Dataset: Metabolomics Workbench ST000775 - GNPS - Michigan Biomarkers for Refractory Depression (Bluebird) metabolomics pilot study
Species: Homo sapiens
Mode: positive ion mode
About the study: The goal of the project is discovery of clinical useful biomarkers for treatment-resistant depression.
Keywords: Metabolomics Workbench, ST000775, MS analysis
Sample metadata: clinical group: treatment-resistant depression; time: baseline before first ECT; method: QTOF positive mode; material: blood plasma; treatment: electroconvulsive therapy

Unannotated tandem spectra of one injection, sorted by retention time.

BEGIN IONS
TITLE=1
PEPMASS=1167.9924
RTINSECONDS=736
429.3699 999
1167.9960 742
445.3660 312
503.4200 40
430.3793 21
END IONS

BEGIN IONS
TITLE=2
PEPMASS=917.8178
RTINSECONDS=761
917.8224 999
59.0630 47
832.5590 29
882.5515 28
835.6466 27
857.8696 15
613.8931 11
852.5084 10
195.0377 9
618.5075 9
832.5919 6
822.4546 6
822.4870 6
END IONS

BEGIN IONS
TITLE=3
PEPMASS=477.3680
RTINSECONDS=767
477.3717 999
417.0539 733
59.0634 389
195.0366 350
217.0171 331
460.2762 183
223.0260 174
416.9807 137
283.2248 122
357.0060 88
356.9283 78
269.0368 72
263.0109 67
416.9578 63
372.9398 55
417.1659 53
259.0696 50
356.9683 49
238.9987 48
237.0839 48
372.9210 40
372.9560 40
345.0962 38
313.0073 37
116.9710 34
460.3012 33
241.1042 32
417.0909 32
232.9908 32
314.9742 28
177.1098 27
312.9686 27
313.0285 27
105.0280 26
201.0442 22
186.9908 21
END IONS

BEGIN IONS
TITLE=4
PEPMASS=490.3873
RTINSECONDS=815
490.3864 999
238.0864 510
237.0818 483
100.1126 455
195.0362 426
196.0382 177
296.1409 134
455.3318 85
432.1075 79
116.9685 78
296.1982 68
455.3511 31
83.0891 26
254.0881 26
295.1401 25
430.0305 22
217.0123 21
253.0851 17
232.9798 17
59.0630 15
429.9910 15
430.0085 15
END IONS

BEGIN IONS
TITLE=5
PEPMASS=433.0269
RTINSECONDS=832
238.9993 999
433.0269 327
195.0354 183
239.0886 178
217.0185 116
238.0855 115
345.0564 98
372.9414 97
314.9867 96
237.0858 95
263.0532 91
196.0411 72
116.9687 60
197.0397 55
268.9935 47
347.9590 31
416.2563 24
186.9945 23
373.0483 23
END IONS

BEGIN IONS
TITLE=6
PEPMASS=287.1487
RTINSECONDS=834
116.9668 999
270.2748 980
270.2134 698
146.9101 659
113.0586 602
104.9929 496
226.9248 471
227.0413 427
214.9499 415
150.9567 348
106.9665 300
195.0000 291
59.0627 286
252.2029 284
252.9755 272
167.0236 270
269.1584 269
122.9918 248
193.0036 228
226.9792 224
154.9388 213
204.9506 213
166.9994 202
269.9324 196
269.1786 196
141.9494 195
182.9642 181
226.9498 180
227.0136 180
270.1690 171
200.2145 169
59.0672 166
152.9545 166
245.0500 163
182.9960 161
100.1157 149
END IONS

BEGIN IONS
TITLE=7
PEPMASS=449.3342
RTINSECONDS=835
59.0626 999
195.0362 296
387.0917 150
388.9948 136
272.9780 112
361.0300 98
345.0077 82
196.0455 80
238.9961 77
197.0423 76
232.9798 76
388.9217 73
344.9735 71
373.0049 71
389.0515 70
322.9718 69
116.9673 67
134.9850 61
359.1992 61
255.0932 61
255.1104 61
389.1319 58
368.3424 56
255.2727 56
365.1125 56
389.0981 52
254.9651 47
227.0455 44
279.0000 44
432.2878 43
293.0049 40
217.0196 39
329.0518 37
414.2912 36
405.0206 36
295.2030 35
END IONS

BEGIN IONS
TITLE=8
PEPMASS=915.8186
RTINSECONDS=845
915.8078 999
721.4777 67
59.0627 59
721.5163 25
833.6105 10
253.0874 9
END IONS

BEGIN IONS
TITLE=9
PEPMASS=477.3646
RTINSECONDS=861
477.3654 999
417.0515 496
59.0628 370
195.0369 296
416.9818 226
217.0169 201
223.0269 148
356.9963 134
398.9654 132
314.9882 117
417.1530 116
283.2222 91
259.0619 87
232.9816 76
312.9674 75
365.1030 72
460.2698 71
201.0452 67
283.1427 63
345.0936 61
372.9319 55
263.0146 54
356.9115 53
269.0357 50
417.1268 48
372.9964 46
460.2916 40
374.9781 37
373.0149 36
116.9645 36
356.9225 36
105.0293 29
417.0023 29
372.9789 27
200.9992 27
298.8868 24
END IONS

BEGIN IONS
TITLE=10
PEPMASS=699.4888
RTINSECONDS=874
699.4883 999
601.5112 260
579.5311 200
639.1677 16
595.1699 7
217.0167 6
195.0304 5
END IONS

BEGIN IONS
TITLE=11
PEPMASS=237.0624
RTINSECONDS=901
116.9684 999
195.0360 723
134.9783 86
88.9374 66
114.9524 47
152.9889 30
END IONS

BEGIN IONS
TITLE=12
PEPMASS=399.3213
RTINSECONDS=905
338.9678 999
399.3226 494
256.9642 434
217.0173 167
381.3146 129
356.9795 58
59.0626 51
274.9744 40
180.9773 40
299.1587 37
199.0735 29
173.0939 27
279.0265 26
382.3743 25
296.2957 21
END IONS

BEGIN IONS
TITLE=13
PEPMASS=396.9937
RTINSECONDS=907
314.9862 999
277.0278 722
232.9804 678
256.9656 460
336.9729 362
217.0159 275
338.9672 251
216.9503 232
276.9486 227
336.9930 211
149.0210 210
238.9971 155
337.0727 151
295.0332 148
337.0391 132
293.0052 123
336.8986 86
128.9541 81
295.9815 80
174.9207 76
195.0339 70
380.2110 70
146.8775 65
150.0240 61
276.9640 60
338.9939 53
339.1605 53
59.0633 52
295.9984 49
292.9797 49
278.0354 48
203.0254 41
116.9696 39
258.9359 35
250.9947 34
END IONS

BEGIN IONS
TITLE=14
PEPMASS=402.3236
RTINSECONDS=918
341.9408 999
256.9642 770
385.2992 697
237.9697 435
281.9596 415
256.9971 163
339.1534 154
299.9715 153
384.3340 130
342.1025 122
214.9569 116
297.9688 107
156.9621 102
59.0623 90
344.0760 86
342.0103 86
259.0657 85
367.2734 85
217.0173 84
274.9788 80
283.2649 78
342.0753 77
238.9997 75
339.9607 73
174.9769 73
367.3121 68
366.3297 68
385.2259 65
316.9565 63
307.1823 62
385.1862 61
367.2085 59
359.9555 59
327.0702 56
154.9323 55
98.9767 55
END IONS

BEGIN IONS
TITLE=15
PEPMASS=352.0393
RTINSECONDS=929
232.9817 999
293.0046 762
148.8882 251
146.8732 204
352.0355 170
250.9921 168
311.0151 82
292.0197 74
335.2862 45
195.0367 42
237.0790 41
59.0625 36
232.9205 34
END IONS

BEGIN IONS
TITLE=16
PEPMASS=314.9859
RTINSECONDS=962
314.9866 999
254.9799 417
232.9921 378
256.9624 366
298.2709 136
159.0306 113
98.9748 97
298.2509 94
274.9800 90
150.9674 84
219.0911 80
280.2361 64
134.9846 63
227.0181 61
195.0392 61
59.0621 56
194.9685 53
255.0477 52
211.0023 47
116.9677 47
194.9451 46
255.0127 43
211.0258 40
195.0199 38
227.0301 33
91.0541 31
128.9542 31
125.9378 31
195.0002 30
242.1937 30
284.9622 23
158.0118 21
149.0604 20
279.2347 18
255.0354 17
254.9466 17
END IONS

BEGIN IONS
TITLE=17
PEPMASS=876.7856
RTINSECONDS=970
876.7946 999
577.5154 536
603.5298 352
579.5267 26
575.5099 22
605.5494 17
576.4980 13
578.5190 12
859.7691 12
602.5262 11
END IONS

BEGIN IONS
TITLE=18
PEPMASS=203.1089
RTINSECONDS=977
101.0086 999
82.9986 899
143.0549 797
143.0338 522
101.9502 417
203.1082 384
167.0807 291
125.0706 180
161.0663 168
144.0331 159
185.0934 126
162.0068 121
125.0255 98
155.0819 89
142.9762 88
102.0084 80
102.9691 72
119.0202 66
96.0686 62
170.1087 62
111.0048 61
84.0007 58
142.0380 57
95.0608 54
173.1094 49
161.0456 47
137.0733 46
59.0626 41
71.9526 38
141.0700 38
123.0572 32
109.0771 30
128.0610 30
142.0752 25
119.0854 23
98.9742 21
END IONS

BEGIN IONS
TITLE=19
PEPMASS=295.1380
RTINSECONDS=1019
237.0831 999
195.0360 996
116.9681 572
134.9785 65
295.1360 38
196.0402 27
152.9890 24
END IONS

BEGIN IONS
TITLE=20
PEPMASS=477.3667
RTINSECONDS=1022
477.3659 999
417.0551 558
59.0624 413
416.9744 340
195.0350 317
372.9401 305
460.2770 278
283.2251 266
417.1514 264
372.9768 261
356.9195 228
259.0625 227
217.0147 212
345.0878 208
356.9529 190
357.0052 174
442.3232 169
433.0443 162
223.0263 150
296.9188 134
254.8900 124
296.9007 124
416.9967 123
316.8971 123
263.0140 117
394.9789 114
314.9728 107
260.9591 107
312.9483 102
376.1325 100
269.0303 94
314.9889 92
398.9653 92
298.8909 90
352.9788 86
272.9125 85
END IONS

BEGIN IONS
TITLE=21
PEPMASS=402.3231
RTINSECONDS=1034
256.9635 999
341.9426 881
281.9594 520
237.9704 438
385.3051 280
214.9518 212
385.2841 178
257.0014 137
283.2634 122
342.0854 103
385.2189 91
260.0693 90
342.9572 82
281.9263 81
297.9695 80
198.9592 78
367.2839 78
156.9598 74
384.3291 73
344.0771 72
341.9932 72
154.9316 72
300.9926 71
196.9417 68
274.9728 68
59.0622 63
342.0133 62
385.3409 58
367.9556 57
217.0161 55
339.1477 55
238.9968 54
172.9412 54
259.0663 51
307.1776 49
320.0282 46
END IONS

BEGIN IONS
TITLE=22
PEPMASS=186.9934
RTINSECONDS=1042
104.9927 999
169.9659 426
186.9930 339
127.9574 336
123.0806 52
145.9650 36
127.0937 30
171.0975 27
85.9461 26
169.0842 23
END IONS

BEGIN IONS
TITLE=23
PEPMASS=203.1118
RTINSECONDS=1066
82.9991 999
101.0090 938
143.0550 781
143.0195 235
161.0675 220
203.1141 204
101.9522 165
111.0045 108
119.0221 93
102.9688 63
142.9746 61
185.0927 54
161.0276 49
125.0212 46
167.0819 46
142.0409 43
185.0852 43
144.0358 40
98.9807 34
101.9725 33
186.0823 31
83.9984 31
125.0688 26
95.0579 26
161.9600 23
115.0506 23
120.9658 21
END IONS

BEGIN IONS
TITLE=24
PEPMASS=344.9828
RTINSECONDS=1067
262.9819 999
344.9850 850
181.0139 350
104.9935 212
328.0814 152
199.0240 108
180.9778 86
241.0712 86
225.0093 73
285.0583 44
302.9683 31
138.9673 23
165.0052 21
END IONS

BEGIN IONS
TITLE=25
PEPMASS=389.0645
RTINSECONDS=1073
195.0362 999
116.9684 295
371.0540 217
389.0648 74
134.9787 42
END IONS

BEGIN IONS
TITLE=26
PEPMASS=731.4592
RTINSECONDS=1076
731.4537 999
722.9441 126
133.0861 55
184.0723 41
177.1104 33
89.0596 25
221.1382 25
397.2386 11
309.1924 7
END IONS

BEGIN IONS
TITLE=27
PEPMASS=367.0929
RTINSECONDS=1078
309.0415 999
367.0928 868
59.0632 710
263.0146 151
280.0921 121
195.0381 110
220.9686 78
340.0817 63
173.0748 55
232.1957 50
278.9089 44
340.0974 41
173.0886 34
116.9612 34
156.9989 33
152.9321 32
223.0209 31
307.0138 30
195.0566 29
323.0505 28
307.9827 28
165.0339 27
160.9385 27
248.8437 25
246.9638 25
246.9780 25
237.0776 24
263.0408 21
174.9966 21
END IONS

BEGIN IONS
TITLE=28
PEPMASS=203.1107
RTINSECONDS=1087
101.0087 999
82.9989 909
143.0559 711
143.0183 292
203.1115 259
161.0684 128
111.0031 124
167.0804 116
185.0909 94
119.0196 90
102.9686 72
125.0726 70
155.0813 61
125.0235 58
186.1153 54
101.9748 53
145.0745 51
99.9794 46
173.1072 43
59.0632 40
100.9811 37
188.1274 35
137.0685 35
101.9521 33
161.0302 33
185.1121 31
162.0041 29
144.0588 29
162.0349 26
102.0111 25
168.1060 25
139.0835 24
159.0954 24
133.0779 22
105.0729 21
161.0961 21
END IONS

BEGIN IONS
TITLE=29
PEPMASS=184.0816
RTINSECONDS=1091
82.9987 999
101.0085 633
124.0239 557
143.0552 364
184.0823 119
161.0661 94
111.0032 92
142.0374 74
143.0200 73
119.0208 58
101.9485 45
125.1067 38
161.0271 37
84.0815 27
125.0350 25
142.9302 22
166.1254 20
END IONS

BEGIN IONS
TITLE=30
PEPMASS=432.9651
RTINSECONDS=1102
414.9471 999
256.9715 574
256.9584 471
432.9592 403
252.9664 241
314.9767 160
271.9353 149
374.9389 137
312.9210 137
372.9435 125
313.0035 120
405.9583 104
388.8451 102
330.8818 94
373.0089 75
148.8974 63
214.9502 57
312.9549 46
270.8598 42
END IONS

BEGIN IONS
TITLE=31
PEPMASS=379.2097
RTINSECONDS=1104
214.9537 999
258.9626 373
256.9653 254
154.9323 116
196.9435 111
256.9979 109
172.9426 81
232.9633 72
318.9967 59
257.9686 57
275.0102 54
276.9701 37
274.9755 35
98.9769 32
216.9468 32
319.0166 32
198.9607 31
149.0250 26
260.9538 22
318.9644 21
END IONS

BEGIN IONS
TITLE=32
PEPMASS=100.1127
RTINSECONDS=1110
55.0572 999
83.0872 787
100.1145 577
53.0412 40
END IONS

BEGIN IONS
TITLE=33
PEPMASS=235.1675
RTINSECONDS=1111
179.1035 999
98.9752 613
216.9492 519
57.0736 374
218.1003 347
157.0017 221
71.9501 199
114.9517 189
217.1233 173
218.1143 87
193.0216 82
165.0675 75
157.0167 74
END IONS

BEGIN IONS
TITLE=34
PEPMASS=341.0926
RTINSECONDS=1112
341.0962 999
214.9550 195
296.9571 170
220.9410 73
172.9426 72
296.9704 67
158.9956 66
258.9552 63
194.9241 54
214.9437 38
256.9700 38
238.9764 36
221.0186 35
166.0681 30
159.0312 30
152.0771 29
98.9794 26
281.9620 22
280.9274 22
152.0570 19
219.0246 19
182.0698 11
158.8978 10
59.0633 6
END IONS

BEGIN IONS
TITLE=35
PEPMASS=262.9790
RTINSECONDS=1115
143.0551 999
101.0090 878
143.0182 746
203.1118 614
203.0766 513
262.9828 481
82.9987 468
104.9924 244
161.0653 145
162.0041 143
195.0338 107
161.0293 101
98.9765 99
119.0187 91
203.0428 89
101.9720 79
180.9781 58
101.9507 53
111.0082 52
102.9686 49
116.9697 45
221.0847 39
100.9800 38
142.0343 33
142.9780 31
205.0676 24
202.9677 22
203.0294 22
END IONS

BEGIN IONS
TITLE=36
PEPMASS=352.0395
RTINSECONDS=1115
232.9831 999
293.0016 689
148.8890 311
146.8735 225
250.9929 217
311.0172 185
274.9451 91
292.0199 60
98.9775 54
195.0377 51
335.2874 44
216.9550 31
233.0083 28
59.0615 27
END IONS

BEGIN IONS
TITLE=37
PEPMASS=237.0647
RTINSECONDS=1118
116.9679 999
195.0353 868
98.9758 196
158.9962 108
134.9787 80
159.0331 70
88.9374 59
114.9519 44
152.9894 34
219.0527 23
END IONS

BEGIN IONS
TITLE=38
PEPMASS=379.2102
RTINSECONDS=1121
214.9538 999
258.9622 369
256.9647 232
257.0000 136
196.9428 120
154.9323 97
172.9437 80
319.0015 67
232.9639 67
275.0111 65
276.9698 46
257.9675 38
98.9762 31
149.0243 29
198.9610 28
318.9689 28
216.9491 24
280.0977 23
274.9763 22
260.9612 22
END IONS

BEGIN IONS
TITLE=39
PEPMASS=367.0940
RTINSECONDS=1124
309.0384 999
367.0930 713
59.0627 676
340.0817 80
263.0188 64
280.0958 49
256.9641 34
246.9418 22
175.0148 22
END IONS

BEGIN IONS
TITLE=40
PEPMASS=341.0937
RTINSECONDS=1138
341.0951 999
296.9548 114
214.9508 107
152.0623 56
158.9955 53
229.0396 48
220.9447 42
258.9669 42
98.9771 34
236.9336 32
165.0662 24
259.0696 22
172.9437 21
154.9304 20
196.9403 19
280.9352 19
160.9980 17
221.0146 17
219.0154 17
215.0174 17
265.0638 17
194.9309 16
161.0082 15
247.0544 14
59.0621 12
314.9692 12
280.9194 12
228.0896 10
219.0567 10
91.0530 10
258.9499 7
158.8989 7
218.9590 7
171.0507 6
167.0870 6
59.0708 5
END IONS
